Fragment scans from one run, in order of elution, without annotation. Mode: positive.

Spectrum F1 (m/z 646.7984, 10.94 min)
mass/charge	abundance
337.108	100
563.384	84
389.252	68
621.418	64
447.300	64
409.271	57
380.253	52
505.335	49
351.229	44
371.243	43
438.297	42
409.772	41
261.134	40
117.092	40

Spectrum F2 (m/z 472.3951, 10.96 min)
mass/charge	abundance
165.093	100
430.385	96
164.084	36
431.388	31
166.097	11
207.104	10
432.391	7
205.123	5
336.805	3

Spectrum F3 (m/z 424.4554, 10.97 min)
mass/charge	abundance
424.456	100
180.991	78
152.997	26
162.979	21
200.205	12
199.003	11
134.984	8
172.173	6
165.092	5

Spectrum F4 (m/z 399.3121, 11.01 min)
mass/charge	abundance
399.311	100
147.119	18
396.425	17
397.427	10
161.135	9
135.116	6
115.963	4
397.393	4
145.103	4
93.069	4
121.103	4
107.086	4
175.149	3
189.007	3

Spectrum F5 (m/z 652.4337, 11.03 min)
mass/charge	abundance
337.109	100
648.789	29
338.113	17
649.123	14
423.193	11
203.096	10
232.117	10
649.458	10
563.390	8
648.454	8
307.108	8
174.073	7
155.079	6
505.342	6

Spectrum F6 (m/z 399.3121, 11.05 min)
mass/charge	abundance
399.310	100
396.424	10
115.965	5
116.971	4
227.163	4
247.028	4
397.425	3

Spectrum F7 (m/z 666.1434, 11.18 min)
mass/charge	abundance
337.275	100
447.297	68
335.262	61
438.291	59
563.380	53
409.269	52
505.339	48
337.167	47
339.292	43
621.415	42
389.257	38
467.320	37
335.158	35
123.118	31

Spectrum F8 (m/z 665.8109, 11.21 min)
mass/charge	abundance
389.255	100
447.297	87
621.426	84
117.092	73
563.383	72
505.335	65
438.291	62
525.358	58
467.315	58
233.177	52
496.332	49
351.229	46
496.834	41
438.793	38

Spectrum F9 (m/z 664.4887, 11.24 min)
mass/charge	abundance
467.317	100
505.337	100
117.092	100
563.381	89
447.295	81
438.290	74
389.257	72
380.249	63
409.274	62
621.426	62
351.227	54
438.796	50
496.338	50
409.771	50

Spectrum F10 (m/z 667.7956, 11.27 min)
mass/charge	abundance
667.796	100
438.295	11
505.340	10
447.298	9
621.423	8
467.312	8
409.273	8
563.384	8
389.254	7
117.092	7
438.792	5
157.105	4
380.252	4
186.125	4

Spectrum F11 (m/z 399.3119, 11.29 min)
mass/charge	abundance
399.312	100
352.684	17
264.102	5
147.119	5
248.073	4
116.972	4

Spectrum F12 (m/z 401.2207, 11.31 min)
mass/charge	abundance
399.311	100
352.683	98
353.182	50
353.683	38
248.073	24
147.117	22
324.650	22
264.103	21
191.145	18
354.182	14
344.670	14
271.113	13
354.682	10
325.151	10

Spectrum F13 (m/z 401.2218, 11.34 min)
mass/charge	abundance
399.312	100
352.682	46
353.684	25
353.186	24
248.071	16
264.103	14
266.105	9
325.150	9
250.071	9
147.118	9
271.114	8
354.190	8
191.145	7
291.083	7

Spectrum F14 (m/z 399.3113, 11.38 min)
mass/charge	abundance
399.311	100
352.681	15
248.070	4
353.182	4
353.686	4

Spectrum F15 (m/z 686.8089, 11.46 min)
mass/charge	abundance
686.809	100
447.296	14
409.272	12
467.315	11
563.381	9
117.093	9
679.463	8
389.258	8
525.352	7
505.342	6
621.430	6
438.287	6
380.250	6
322.209	6

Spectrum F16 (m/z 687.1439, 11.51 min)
mass/charge	abundance
687.144	100
447.293	10
505.338	9
438.292	8
389.255	8
467.315	8
409.273	7
679.469	7
621.431	5
371.241	5
525.356	5
496.334	5
563.388	5
157.106	4

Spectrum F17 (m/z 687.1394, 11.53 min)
mass/charge	abundance
687.143	100
447.293	11
438.292	10
679.462	8
371.245	7
389.255	6
612.409	6
563.376	6
203.093	5
496.334	5
232.121	5
525.352	5
467.808	5
175.134	5

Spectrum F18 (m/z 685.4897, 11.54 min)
mass/charge	abundance
438.294	100
679.470	93
117.091	88
186.127	73
447.296	73
467.317	69
505.344	64
233.113	64
203.096	61
409.274	60
331.213	57
409.779	57
621.421	52
371.243	51

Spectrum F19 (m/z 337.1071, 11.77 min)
mass/charge	abundance
337.107	100
335.185	19
69.071	5
115.965	5
157.013	4

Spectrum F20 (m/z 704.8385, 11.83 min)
mass/charge	abundance
365.138	100
438.289	18
679.458	18
621.424	17
366.137	17
99.081	17
505.336	16
563.382	14
389.258	13
186.125	11
554.376	11
467.311	11
409.275	11
447.291	11

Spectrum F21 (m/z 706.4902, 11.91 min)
mass/charge	abundance
706.491	100
365.138	43
366.141	9
447.296	8
409.271	7
438.288	7
621.423	7
563.377	6
525.351	5
496.837	5
679.462	5
313.200	4
380.250	4
467.319	4

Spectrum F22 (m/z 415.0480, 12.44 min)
mass/charge	abundance
149.060	100
105.033	26
239.000	24
283.026	23
212.987	14
150.984	13
150.063	13
195.011	7
168.994	6
265.013	5
177.001	5
284.032	5
257.009	4
230.996	4

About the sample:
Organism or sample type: Homo sapiens
Mass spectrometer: maXis
Preparation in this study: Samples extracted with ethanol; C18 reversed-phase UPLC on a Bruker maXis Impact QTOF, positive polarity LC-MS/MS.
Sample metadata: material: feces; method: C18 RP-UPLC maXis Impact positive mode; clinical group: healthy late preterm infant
